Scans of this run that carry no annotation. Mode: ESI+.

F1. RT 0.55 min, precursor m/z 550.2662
88.064; 6 | 95.086; 4 | 113.039; 5 | 136.062; 26
177.044; 100 | 179.041; 48 | 283.049; 45 | 285.046; 53
287.044; 10 | 336.053; 34 | 338.050; 44 | 340.045; 16
391.051; 5 | 403.678; 5 | 422.778; 4 | 486.925; 5

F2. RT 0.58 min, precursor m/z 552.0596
84.891; 5 | 88.063; 7 | 133.085; 7 | 177.044; 93
179.040; 100 | 181.037; 11 | 205.166; 6 | 212.847; 7
236.729; 6 | 264.269; 12 | 283.049; 38 | 285.046; 82
287.044; 36 | 289.043; 6 | 318.247; 7 | 329.753; 6
336.051; 10 | 338.050; 52 | 340.046; 42 | 485.398; 6
521.906; 7

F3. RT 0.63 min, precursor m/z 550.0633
90.016; 6 | 136.062; 100 | 177.043; 30 | 179.040; 13
232.179; 5 | 283.049; 28 | 285.045; 15 | 336.053; 7
378.948; 6

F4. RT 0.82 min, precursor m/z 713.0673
88.064; 13 | 90.061; 5 | 177.043; 85 | 179.041; 94
180.037; 3 | 181.038; 21 | 194.070; 3 | 230.046; 6
232.044; 8 | 234.041; 4 | 283.049; 44 | 285.047; 100
286.044; 3 | 287.044; 60 | 289.040; 7 | 336.053; 13
338.050; 49 | 340.048; 44 | 342.045; 7 | 447.346; 3

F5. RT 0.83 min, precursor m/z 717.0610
88.064; 11 | 90.061; 6 | 177.044; 37 | 179.041; 100
181.037; 53 | 183.035; 8 | 183.996; 2 | 232.044; 7
234.041; 5 | 264.269; 5 | 283.050; 7 | 285.047; 56
287.044; 78 | 289.040; 48 | 290.003; 2 | 291.038; 6
338.050; 17 | 340.047; 47 | 342.045; 36 | 344.041; 9

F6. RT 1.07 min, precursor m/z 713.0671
88.064; 12 | 90.060; 5 | 177.043; 82 | 179.041; 94
181.038; 20 | 230.046; 5 | 232.044; 7 | 234.041; 3
283.049; 42 | 285.046; 100 | 286.045; 3 | 287.044; 57
289.041; 7 | 336.052; 14 | 338.050; 52 | 339.049; 3
340.047; 42 | 342.045; 8 | 447.347; 3 | 464.371; 2

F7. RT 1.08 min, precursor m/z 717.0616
88.064; 10 | 90.061; 8 | 93.019; 2 | 177.043; 42
179.041; 100 | 181.038; 60 | 183.034; 6 | 196.067; 2
232.044; 7 | 234.041; 6 | 283.050; 8 | 285.046; 58
287.043; 93 | 289.040; 47 | 290.001; 2 | 291.037; 7
338.049; 19 | 340.048; 47 | 342.045; 40 | 344.042; 10

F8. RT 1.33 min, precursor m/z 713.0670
88.064; 10 | 90.061; 3 | 105.091; 3 | 177.043; 81
179.041; 90 | 181.037; 20 | 194.070; 3 | 196.067; 3
230.046; 5 | 232.044; 9 | 234.041; 4 | 283.050; 40
285.046; 100 | 286.045; 3 | 287.043; 56 | 289.041; 6
336.052; 14 | 338.050; 51 | 339.047; 3 | 340.047; 42
341.045; 2 | 342.045; 7

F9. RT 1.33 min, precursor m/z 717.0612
88.064; 9 | 90.061; 8 | 177.043; 43 | 179.041; 96
181.038; 59 | 183.034; 8 | 196.066; 5 | 232.044; 7
234.040; 6 | 283.049; 11 | 285.047; 64 | 287.044; 100
288.038; 3 | 289.040; 54 | 291.038; 6 | 338.049; 25
340.047; 51 | 342.044; 43 | 344.042; 11

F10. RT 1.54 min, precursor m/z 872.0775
177.043; 58 | 179.040; 48 | 181.038; 8 | 232.043; 7
283.050; 44 | 285.046; 79 | 287.043; 38 | 336.054; 46
338.050; 100 | 339.049; 31 | 340.049; 48 | 341.046; 8
391.055; 35 | 392.049; 21 | 393.051; 24 | 394.051; 10
444.056; 10 | 446.052; 24 | 448.048; 11 | 622.902; 8
711.072; 10 | 713.060; 13

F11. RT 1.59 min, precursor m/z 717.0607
88.064; 11 | 90.061; 8 | 177.043; 38 | 179.041; 100
181.037; 61 | 183.035; 7 | 196.067; 3 | 232.044; 8
234.040; 7 | 283.049; 10 | 285.046; 59 | 287.043; 97
288.041; 3 | 289.040; 47 | 291.038; 7 | 338.050; 18
340.048; 52 | 341.045; 3 | 342.045; 43 | 344.041; 9
464.370; 2

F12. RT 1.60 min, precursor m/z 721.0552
88.064; 5 | 90.033; 5 | 117.845; 4 | 146.890; 4
177.043; 8 | 179.041; 70 | 181.038; 95 | 183.035; 25
189.818; 5 | 196.068; 5 | 234.042; 6 | 285.046; 7
287.043; 74 | 289.041; 100 | 291.037; 30 | 340.045; 17
342.043; 43 | 344.041; 26 | 346.038; 6 | 538.428; 5

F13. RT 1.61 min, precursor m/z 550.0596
88.063; 14 | 177.043; 100 | 179.041; 63 | 216.207; 12
241.036; 9 | 283.050; 45 | 285.047; 49 | 298.347; 14
336.054; 21 | 338.050; 40

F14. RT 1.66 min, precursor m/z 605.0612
88.064; 6 | 177.043; 100 | 177.128; 8 | 179.040; 63
182.083; 6 | 207.102; 6 | 230.047; 5 | 283.050; 47
285.046; 74 | 287.044; 35 | 336.053; 23 | 338.050; 57
340.048; 33 | 391.055; 9 | 444.057; 8 | 466.140; 6
555.251; 7 | 567.666; 6 | 593.244; 6

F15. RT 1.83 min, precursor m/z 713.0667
88.064; 10 | 90.061; 3 | 177.043; 82 | 179.041; 99
180.037; 3 | 181.038; 21 | 194.070; 2 | 230.046; 4
232.044; 8 | 234.040; 5 | 283.049; 40 | 285.046; 100
286.045; 2 | 287.044; 55 | 289.040; 7 | 336.053; 13
338.050; 52 | 339.047; 4 | 340.047; 43 | 342.045; 9

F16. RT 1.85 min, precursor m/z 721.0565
80.967; 4 | 88.063; 4 | 90.061; 7 | 91.969; 4
121.091; 4 | 159.928; 4 | 177.044; 8 | 179.040; 66
181.038; 100 | 183.036; 27 | 221.871; 4 | 234.041; 7
285.048; 7 | 287.044; 74 | 289.041; 92 | 291.038; 26
340.048; 26 | 342.043; 39 | 344.041; 35 | 346.040; 16
587.827; 4

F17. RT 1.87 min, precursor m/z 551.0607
88.063; 25 | 177.044; 100 | 179.041; 92 | 179.085; 6
181.038; 11 | 230.048; 8 | 283.050; 56 | 285.047; 99
287.043; 24 | 336.053; 29 | 338.049; 50 | 340.048; 14
384.072; 7 | 424.726; 8 | 519.132; 7

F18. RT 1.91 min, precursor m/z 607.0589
88.063; 10 | 121.046; 6 | 132.019; 5 | 163.810; 6
177.044; 62 | 179.041; 100 | 181.038; 27 | 283.048; 11
285.046; 77 | 287.044; 58 | 289.041; 23 | 308.264; 6
338.048; 43 | 340.048; 47 | 342.045; 12 | 488.055; 6
523.467; 6 | 558.065; 6

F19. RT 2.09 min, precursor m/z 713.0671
88.064; 11 | 90.061; 4 | 177.043; 86 | 179.041; 96
181.038; 23 | 194.070; 2 | 196.067; 2 | 230.046; 5
232.044; 9 | 234.041; 3 | 283.049; 42 | 285.046; 100
286.044; 4 | 287.044; 54 | 289.040; 7 | 336.053; 14
338.050; 55 | 339.047; 4 | 340.048; 46 | 341.045; 3
342.045; 9 | 393.050; 3

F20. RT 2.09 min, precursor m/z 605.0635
88.064; 6 | 177.044; 93 | 177.127; 7 | 179.041; 93
181.038; 18 | 230.048; 7 | 283.050; 51 | 285.046; 100
287.043; 36 | 336.052; 33 | 338.050; 76 | 340.048; 52
370.961; 4 | 391.054; 22

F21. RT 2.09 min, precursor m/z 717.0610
88.063; 12 | 90.060; 6 | 105.091; 2 | 177.043; 40
179.041; 100 | 181.038; 56 | 183.035; 8 | 232.044; 6
234.041; 6 | 283.050; 11 | 285.046; 57 | 287.043; 90
288.041; 3 | 289.040; 49 | 291.038; 6 | 338.050; 18
340.048; 48 | 341.044; 2 | 342.044; 38 | 344.041; 11
447.347; 3

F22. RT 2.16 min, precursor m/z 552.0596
88.063; 21 | 97.943; 5 | 177.043; 92 | 179.041; 100
181.037; 20 | 230.049; 6 | 257.772; 4 | 283.050; 39
285.047; 75 | 287.045; 49 | 292.255; 6 | 336.052; 28
338.050; 60 | 340.048; 35 | 486.443; 5 | 486.533; 5
531.046; 6

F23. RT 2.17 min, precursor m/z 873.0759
177.043; 53 | 179.041; 63 | 181.038; 21 | 231.879; 27
233.875; 26 | 283.050; 24 | 285.046; 70 | 287.043; 31
336.053; 33 | 338.049; 100 | 339.049; 24 | 340.048; 67
342.044; 17 | 391.053; 35 | 392.053; 31 | 393.050; 39
394.049; 12 | 395.049; 13 | 444.056; 17 | 446.054; 21
713.069; 14 | 715.064; 13

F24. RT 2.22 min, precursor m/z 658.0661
85.893; 4 | 88.064; 12 | 114.013; 5 | 177.043; 100
179.041; 65 | 181.038; 5 | 227.202; 9 | 273.904; 5
283.049; 59 | 285.046; 85 | 287.044; 12 | 307.148; 5
336.053; 23 | 338.051; 42 | 340.047; 11 | 359.659; 7

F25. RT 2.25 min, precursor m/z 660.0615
88.063; 9 | 89.061; 4 | 90.061; 6 | 177.043; 77
179.041; 85 | 181.037; 20 | 195.894; 5 | 232.044; 8
276.772; 5 | 283.049; 24 | 285.046; 100 | 287.044; 55
336.052; 6 | 338.050; 29 | 340.049; 35 | 507.879; 5

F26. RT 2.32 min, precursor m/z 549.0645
83.101; 5 | 88.064; 7 | 125.046; 5 | 177.043; 100
179.041; 48 | 197.783; 6 | 283.050; 60 | 285.047; 29
336.053; 23 | 338.050; 29 | 427.283; 6 | 490.466; 6
521.037; 6

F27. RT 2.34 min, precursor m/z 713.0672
88.063; 9 | 90.061; 4 | 105.090; 2 | 177.043; 88
179.040; 100 | 180.038; 2 | 181.037; 20 | 194.070; 2
196.067; 3 | 230.046; 5 | 232.044; 7 | 234.042; 4
283.049; 38 | 285.046; 99 | 286.044; 4 | 287.044; 57
289.041; 8 | 336.053; 15 | 338.050; 56 | 339.050; 3
340.047; 43 | 342.045; 10

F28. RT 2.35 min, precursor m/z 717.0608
88.064; 9 | 90.061; 6 | 177.043; 40 | 179.041; 100
181.038; 56 | 183.034; 7 | 196.067; 3 | 232.043; 6
234.040; 7 | 283.049; 9 | 285.046; 55 | 287.043; 86
288.042; 3 | 289.041; 41 | 291.037; 6 | 338.050; 19
340.047; 47 | 342.045; 37 | 344.042; 9

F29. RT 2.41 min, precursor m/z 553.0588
83.882; 5 | 88.064; 8 | 177.044; 74 | 179.041; 100
181.037; 47 | 234.042; 7 | 243.850; 6 | 257.032; 5
283.049; 30 | 285.047; 75 | 287.043; 67 | 289.040; 23
336.054; 10 | 338.050; 48 | 340.046; 48 | 342.044; 13
375.957; 6

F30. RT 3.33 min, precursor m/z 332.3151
122.081; 20 | 149.059; 6 | 226.737; 5 | 240.271; 6
284.295; 31 | 286.860; 10 | 309.875; 6 | 320.686; 6
332.314; 100

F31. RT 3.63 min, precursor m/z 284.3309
152.057; 58 | 153.060; 7 | 239.146; 2 | 240.230; 2
284.331; 100

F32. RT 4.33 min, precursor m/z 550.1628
75.092; 2 | 83.928; 2 | 91.054; 3 | 120.081; 19
145.844; 2 | 176.016; 38 | 178.979; 2 | 192.011; 9
220.006; 4 | 222.021; 21 | 238.017; 32 | 255.899; 3
321.066; 4 | 339.081; 12 | 340.083; 5 | 367.074; 19
368.078; 3 | 385.085; 100 | 386.088; 31 | 538.658; 3

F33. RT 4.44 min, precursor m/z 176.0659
83.457; 1 | 88.039; 1 | 118.086; 15 | 176.066; 100

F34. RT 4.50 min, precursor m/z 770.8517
90.977; 36 | 158.964; 46 | 176.066; 9 | 226.952; 100
227.955; 2 | 294.939; 2 | 362.927; 21 | 430.913; 10

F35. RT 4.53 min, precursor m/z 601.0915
176.066; 100 | 177.070; 5 | 312.040; 4 | 329.141; 12
397.131; 24 | 398.134; 2

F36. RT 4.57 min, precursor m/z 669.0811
75.001; 4 | 77.054; 4 | 119.986; 4 | 176.066; 100
194.022; 21 | 286.067; 4 | 329.141; 8 | 397.130; 35
471.401; 5 | 549.731; 5

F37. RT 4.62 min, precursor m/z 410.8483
122.924; 100 | 190.912; 14 | 192.041; 13 | 206.887; 2
208.014; 8 | 257.992; 13 | 258.997; 5 | 259.990; 12

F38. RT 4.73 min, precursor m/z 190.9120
102.055; 6 | 104.053; 39 | 122.925; 100 | 133.032; 45
143.976; 5 | 150.058; 37

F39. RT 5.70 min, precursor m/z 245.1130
83.937; 6 | 127.087; 12 | 128.090; 10 | 148.060; 9
180.992; 8 | 181.988; 15 | 212.945; 7 | 227.101; 8
245.112; 100

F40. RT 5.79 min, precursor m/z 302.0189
97.076; 3 | 99.092; 8 | 99.948; 3 | 101.964; 3
112.100; 100 | 113.102; 8 | 115.979; 3 | 116.950; 8
132.946; 4 | 156.089; 3 | 157.006; 3 | 162.008; 4
171.993; 3 | 172.030; 8 | 174.009; 3 | 212.025; 4
214.040; 3 | 217.028; 20 | 229.998; 9 | 243.006; 9
258.029; 3 | 302.020; 15

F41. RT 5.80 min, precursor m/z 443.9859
112.100; 61 | 113.108; 3 | 114.935; 8 | 116.951; 3
143.975; 3 | 157.005; 2 | 162.009; 11 | 172.030; 15
174.009; 7 | 186.046; 8 | 187.052; 3 | 187.155; 2
205.825; 2 | 217.027; 13 | 229.998; 4 | 230.035; 3
243.006; 9 | 258.030; 10 | 302.019; 100 | 303.024; 25
346.009; 59 | 347.017; 33

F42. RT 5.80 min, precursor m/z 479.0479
112.100; 51 | 114.935; 6 | 132.946; 5 | 148.978; 4
162.008; 6 | 172.029; 8 | 174.008; 4 | 184.935; 4
217.027; 6 | 229.998; 6 | 243.007; 5 | 258.029; 9
261.016; 5 | 302.019; 100 | 303.023; 15 | 346.010; 95
347.015; 23

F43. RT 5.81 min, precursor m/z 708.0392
97.028; 7 | 104.866; 5 | 141.102; 9 | 152.057; 100
185.093; 9 | 198.086; 6 | 198.895; 5 | 201.113; 5
302.020; 9 | 346.009; 19 | 347.018; 12 | 495.271; 7
531.974; 8 | 603.032; 21 | 647.020; 11 | 666.119; 6

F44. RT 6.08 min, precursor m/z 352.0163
89.864; 6 | 112.100; 24 | 113.071; 6 | 122.993; 5
163.000; 8 | 189.997; 7 | 190.994; 8 | 203.042; 9
211.969; 21 | 219.026; 8 | 222.026; 7 | 223.020; 8
235.039; 24 | 236.041; 63 | 237.036; 97 | 262.021; 9
263.015; 7 | 264.035; 30 | 265.030; 41 | 308.025; 53
309.021; 94 | 352.015; 100

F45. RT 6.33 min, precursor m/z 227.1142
84.960; 13 | 100.112; 4 | 110.071; 100 | 111.075; 5
119.975; 4 | 156.076; 4 | 163.965; 7 | 187.075; 48
205.086; 6 | 209.103; 6 | 227.114; 14

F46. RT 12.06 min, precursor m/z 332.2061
96.007; 9 | 111.044; 10 | 132.931; 9 | 149.060; 100
275.109; 37

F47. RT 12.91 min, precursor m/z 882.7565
95.085; 19 | 109.101; 7 | 171.946; 5 | 196.791; 6
203.221; 6 | 523.536; 7 | 878.319; 7 | 882.755; 100

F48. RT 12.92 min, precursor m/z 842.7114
184.073; 72 | 252.268; 11 | 264.268; 100 | 265.272; 19
292.299; 8 | 414.957; 5 | 554.513; 5 | 644.633; 24
706.776; 5 | 743.751; 5 | 749.115; 6

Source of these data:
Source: Homo sapiens
Instrument: Q Exactive
Sample: aspergillus reads: absent; material: sputum; method: HILIC positive DDA Q Exactive; treatment: tobramycin; clinical group: cystic fibrosis; extract: methanol, then water/methanol 4:1
Study: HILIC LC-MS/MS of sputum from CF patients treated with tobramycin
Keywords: Cystic fibrosis, HILIC, Sputum
